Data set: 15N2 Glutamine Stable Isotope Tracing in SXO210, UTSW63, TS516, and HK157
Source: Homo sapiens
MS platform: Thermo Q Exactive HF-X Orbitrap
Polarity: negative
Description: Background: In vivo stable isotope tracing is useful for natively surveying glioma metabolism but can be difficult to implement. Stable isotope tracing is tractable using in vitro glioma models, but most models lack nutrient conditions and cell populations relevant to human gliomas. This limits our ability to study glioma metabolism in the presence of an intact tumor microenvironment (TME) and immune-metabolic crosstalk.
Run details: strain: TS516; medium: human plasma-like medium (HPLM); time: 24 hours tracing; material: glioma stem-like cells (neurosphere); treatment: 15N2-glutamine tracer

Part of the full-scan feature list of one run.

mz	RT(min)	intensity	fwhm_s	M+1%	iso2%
101.062	10.90	6.5e4	7	-	-
142.996	10.90	6.4e4	53	-	-
234.921	10.90	4.3e4	52	-	-
173.957	10.92	2.5e5	95	-	-
98.967	10.96	4.1e4	77	-	-
141.048	10.98	5.2e4	93	-	-
138.985	10.98	3.8e4	9	-	-
426.961	10.98	3.6e4	38	-	-
236.105	10.98	3.6e4	40	-	-
190.972	10.99	7.0e4	9	-	-
295.004	10.99	5.3e4	11	-	-
213.002	10.99	5.0e4	11	-	-
418.901	10.99	3.7e4	76	-	-
111.009	11.01	5.0e5	12	-	-
192.023	11.01	3.7e5	12	20	-
154.965	11.01	2.2e5	7	-	-
294.993	11.01	1.1e5	11	-	-
141.020	11.01	4.5e4	26	-	-
310.978	11.01	4.5e4	12	-	-
339.927	11.01	3.9e4	117	-	-
273.010	11.01	3.8e4	8	-	-
204.970	11.03	1.5e5	136	-	-
190.970	11.03	8.1e4	9	-	-
191.068	11.03	7.0e4	12	-	-
270.942	11.03	4.0e4	107	-	-
101.042	11.03	3.7e4	62	-	-
169.098	11.03	3.5e4	42	-	-
129.019	11.05	1.6e5	13	-	-
85.029	11.05	1.2e5	9	-	-
132.982	11.05	3.7e4	55	-	-
176.983	11.05	3.7e4	47	-	-
384.951	11.09	4.5e4	132	-	-
240.870	11.11	5.4e5	5	-	-
246.981	11.11	2.0e5	241	-	-
227.021	11.11	4.8e4	29	-	-
239.871	11.13	1.7e5	5	-	-
99.009	11.13	5.4e4	38	-	-
124.999	11.15	4.8e5	5	7	-
422.087	11.15	1.0e5	11	-	-
251.032	11.15	4.2e4	122	-	-
286.973	11.17	7.1e4	123	-	-
101.080	11.19	3.7e4	32	-	-
236.870	11.21	5.6e5	12	-	-
242.872	11.21	5.5e5	12	-	-
239.871	11.21	5.1e5	11	-	-
162.893	11.21	4.1e5	11	-	-
160.892	11.21	2.7e5	12	-	-
159.893	11.21	2.3e5	12	-	-
156.894	11.21	2.1e5	12	-	-
316.847	11.21	1.5e5	9	-	-
315.848	11.21	1.5e5	11	-	-
161.894	11.21	1.4e5	11	-	-
158.893	11.21	1.4e5	11	-	-
320.850	11.21	8.1e4	8	-	-
317.848	11.21	7.2e4	11	-	-
241.870	11.21	6.1e4	14	-	-
318.848	11.23	1.9e5	11	-	-
164.895	11.23	1.5e5	11	-	-
312.849	11.23	1.3e5	11	-	-
314.847	11.23	9.5e4	8	-	-
235.871	11.23	5.0e4	7	-	-
96.969	11.25	6.0e5	130	-	-
169.030	11.25	5.8e4	45	-	-
231.016	11.25	4.9e4	12	-	-
344.958	11.27	9.6e4	139	-	-
116.959	11.27	5.7e4	96	-	-
204.913	11.29	8.6e4	130	-	-
302.947	11.33	1.1e5	144	-	-
141.048	11.33	4.7e4	32	-	-
162.982	11.35	4.1e4	29	-	-
105.019	11.35	4.1e4	41	-	-
87.045	11.37	5.5e5	6	4	-
116.983	11.37	1.0e5	60	-	-
116.952	11.37	5.4e4	14	-	-
157.006	11.37	3.8e4	62	-	-
173.001	11.37	3.6e4	34	-	-
154.947	11.39	5.6e5	9	-	-
178.972	11.39	8.5e4	13	-	-
362.906	11.39	5.1e4	39	-	-
254.961	11.41	9.1e4	145	-	-
400.924	11.41	4.4e4	56	-	-
360.989	11.41	4.1e4	53	-	-
538.860	11.41	3.7e4	56	-	-
154.947	11.46	5.7e5	27	-	-
76.970	11.46	1.4e5	15	-	-
101.042	11.46	3.7e4	46	-	-
161.959	11.48	2.3e5	12	-	-
188.970	11.48	1.7e5	12	-	-
462.066	11.48	5.3e4	13	-	-
96.977	11.48	5.0e4	36	-	-
162.960	11.48	4.4e4	75	-	-
157.994	11.48	3.8e4	33	-	-
137.003	11.50	4.7e5	48	-	-
230.529	11.50	8.2e4	9	-	-
194.957	11.52	6.0e4	25	-	-
521.983	11.54	6.1e4	15	-	-
522.980	11.54	4.4e4	20	-	-
85.999	11.54	3.6e4	40	-	-
194.909	11.56	1.2e5	4	-	-
194.855	11.56	8.2e4	25	-	-
